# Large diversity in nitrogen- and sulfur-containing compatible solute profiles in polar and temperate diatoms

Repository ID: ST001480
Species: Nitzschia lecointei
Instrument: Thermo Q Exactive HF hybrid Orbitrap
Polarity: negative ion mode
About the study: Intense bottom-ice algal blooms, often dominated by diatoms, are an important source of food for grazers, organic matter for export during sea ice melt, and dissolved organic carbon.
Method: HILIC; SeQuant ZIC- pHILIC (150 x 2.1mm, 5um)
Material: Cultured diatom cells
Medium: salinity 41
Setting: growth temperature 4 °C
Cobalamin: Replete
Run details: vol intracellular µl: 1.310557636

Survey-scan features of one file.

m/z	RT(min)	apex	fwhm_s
114.055	18.25	1.3e5	22
191.093	18.25	1.1e5	13
61.017	18.26	2.7e5	12
60.958	18.28	2.5e5	10
133.984	18.28	1.7e5	100
100.039	18.28	1.5e5	12
174.974	18.29	8.2e4	8
61.027	18.31	3.0e5	17
166.054	18.31	1.5e5	67
176.046	18.31	1.2e5	8
95.024	18.33	5.0e5	7
150.066	18.33	4.8e5	11
160.051	18.33	3.2e5	10
61.036	18.33	3.1e5	6
214.081	18.33	2.5e5	17
67.029	18.33	1.9e5	8
166.061	18.33	1.5e5	21
156.056	18.33	1.3e5	6
134.035	18.34	6.6e5	20
118.040	18.34	6.6e5	8
163.062	18.34	6.5e5	14
122.035	18.34	6.5e5	21
105.045	18.34	6.5e5	10
130.040	18.34	6.4e5	11
157.051	18.34	5.9e5	5
82.029	18.34	5.9e5	7
81.045	18.34	4.8e5	18
123.055	18.34	4.7e5	23
107.024	18.34	4.4e5	22
133.051	18.34	4.3e5	10
162.066	18.34	4.1e5	6
189.078	18.34	3.2e5	8
121.040	18.34	2.8e5	13
144.056	18.34	2.6e5	10
177.078	18.34	2.5e5	17
89.013	18.34	2.4e5	9
116.024	18.34	2.4e5	7
172.062	18.34	2.3e5	24
146.035	18.34	2.1e5	12
216.089	18.34	1.9e5	12
135.055	18.34	1.6e5	12
164.046	18.34	1.6e5	8
201.078	18.34	1.5e5	8
113.035	18.34	1.5e5	60
120.019	18.34	1.5e5	9
179.057	18.34	1.1e5	7
123.019	18.36	1.5e5	17
140.046	18.36	1.3e5	22
96.056	18.37	1.3e5	8
60.869	18.39	5.0e5	27
128.034	18.39	2.0e5	40
108.056	18.39	1.3e5	21
98.955	18.39	1.1e5	22
185.083	18.40	1.4e5	13
188.954	18.40	1.2e5	24
150.030	18.40	1.1e5	6
60.957	18.42	3.3e5	30
60.974	18.42	1.8e5	7
60.973	18.42	1.6e5	15
72.008	18.42	1.4e5	7
61.027	18.47	2.3e5	8
191.975	18.48	1.4e5	8
61.027	18.50	3.1e5	33
99.008	18.50	1.1e5	10
272.925	18.50	1.0e5	15
60.869	18.53	4.9e5	4
131.081	18.53	3.2e5	5
118.941	18.53	9.9e4	12
84.008	18.54	1.5e5	38
60.967	18.56	6.9e5	7
61.016	18.58	5.3e5	7
192.972	18.58	1.2e5	16
61.017	18.59	4.7e5	6
60.974	18.59	1.7e5	23
125.035	18.61	4.5e5	5
90.009	18.61	3.9e5	11
93.008	18.61	3.5e5	8
164.046	18.61	2.6e5	12
94.029	18.61	2.2e5	5
150.030	18.61	2.2e5	22
135.055	18.61	1.8e5	14
165.077	18.61	1.5e5	9
173.083	18.61	1.3e5	4
88.003	18.61	1.1e5	6
131.035	18.62	5.9e5	12
130.040	18.62	5.2e5	9
107.024	18.62	5.2e5	12
108.019	18.62	4.4e5	4
175.062	18.62	3.9e5	10
201.078	18.62	1.7e5	12
91.021	18.62	1.4e5	23
61.010	18.64	1.9e5	5
100.039	18.64	1.6e5	9
96.969	18.65	1.5e5	21
60.869	18.67	3.8e5	5
60.978	18.67	2.1e5	11
228.089	18.70	1.2e5	6
110.035	18.72	3.6e5	6
139.050	18.72	1.4e5	23
101.060	18.72	1.2e5	20
146.024	18.72	1.0e5	11
185.083	18.72	9.8e4	11
249.970	18.72	9.1e4	7
283.265	18.73	1.7e5	54
166.054	18.73	1.6e5	46
114.935	18.73	1.3e5	16
98.955	18.73	1.2e5	19
188.954	18.73	1.1e5	15
283.638	18.73	8.8e4	17
61.017	18.75	4.3e5	6
121.028	18.75	1.7e5	70
141.001	18.75	1.4e5	69
96.056	18.75	1.3e5	28
115.075	18.75	1.3e5	56
115.003	18.75	9.0e4	8
195.086	18.76	1.5e5	27
213.084	18.78	2.4e5	16
61.009	18.78	1.8e5	11
156.077	18.78	1.4e5	33
174.107	18.81	3.1e5	22
140.046	18.82	2.3e5	12
123.019	18.82	1.4e5	12
134.071	18.82	1.1e5	11
206.163	18.82	7.2e4	11
60.869	18.84	4.7e5	24
157.123	18.84	2.0e5	194
186.078	18.86	4.7e5	9
61.005	18.86	2.4e5	18
172.062	18.86	2.2e5	20
198.078	18.86	2.1e5	22
152.046	18.86	1.8e5	9
110.043	18.86	1.5e5	5
271.075	18.87	1.1e5	18
113.023	18.89	9.2e4	10
130.040	18.90	6.4e5	9
89.013	18.90	1.8e5	8
118.040	18.92	7.0e5	9
90.009	18.92	4.4e5	6
93.008	18.92	3.4e5	11
119.024	18.92	2.7e5	9
146.035	18.92	2.2e5	6
61.009	18.92	2.0e5	54
173.046	18.92	1.7e5	10
201.078	18.92	1.6e5	9
120.019	18.92	1.5e5	10
253.077	18.93	1.6e5	20
99.008	18.93	1.1e5	14
60.957	18.95	3.1e5	13
227.427	18.95	2.1e5	6
88.003	18.95	1.4e5	24
111.008	18.96	1.4e5	11
138.019	18.96	9.7e4	5
72.008	18.98	1.6e5	26
100.039	18.98	1.5e5	10
171.011	18.98	1.5e5	74
60.869	18.99	4.7e5	13
61.027	19.01	2.9e5	15
213.074	19.01	2.3e5	11
249.970	19.01	1.1e5	14
61.004	19.04	2.7e5	24
136.939	19.04	1.3e5	6
118.040	19.05	5.2e5	4
108.019	19.05	4.2e5	6
60.979	19.05	2.9e5	31
173.046	19.05	2.4e5	12
166.061	19.05	2.3e5	13
135.055	19.05	1.7e5	6
138.030	19.05	1.6e5	13
110.043	19.05	1.5e5	25
585.323	19.08	2.6e5	57
192.972	19.12	1.1e5	13
84.019	19.13	1.2e5	15
146.035	19.16	2.5e5	21
143.107	19.16	1.7e5	54
174.067	19.16	1.7e5	8
214.081	19.18	2.1e5	8
67.029	19.20	1.7e5	6
61.017	19.21	3.6e5	27
100.039	19.23	1.5e5	18
166.061	19.23	1.5e5	18
88.003	19.23	1.2e5	5
227.425	19.24	2.6e5	23
89.013	19.24	1.9e5	20
61.009	19.26	1.5e5	12
87.008	19.27	3.2e5	32
191.093	19.27	1.1e5	8
249.970	19.27	1.0e5	6
101.060	19.27	8.1e4	8
108.056	19.29	1.5e5	6
107.037	19.29	1.2e5	22
272.924	19.29	1.1e5	8
123.901	19.29	8.8e4	11
122.035	19.30	6.4e5	21
175.062	19.30	3.6e5	6
61.027	19.30	2.9e5	20
178.062	19.30	1.5e5	8
80.011	19.30	1.5e5	8
139.050	19.30	1.4e5	28
161.083	19.30	1.0e5	14
66.009	19.32	5.0e5	8
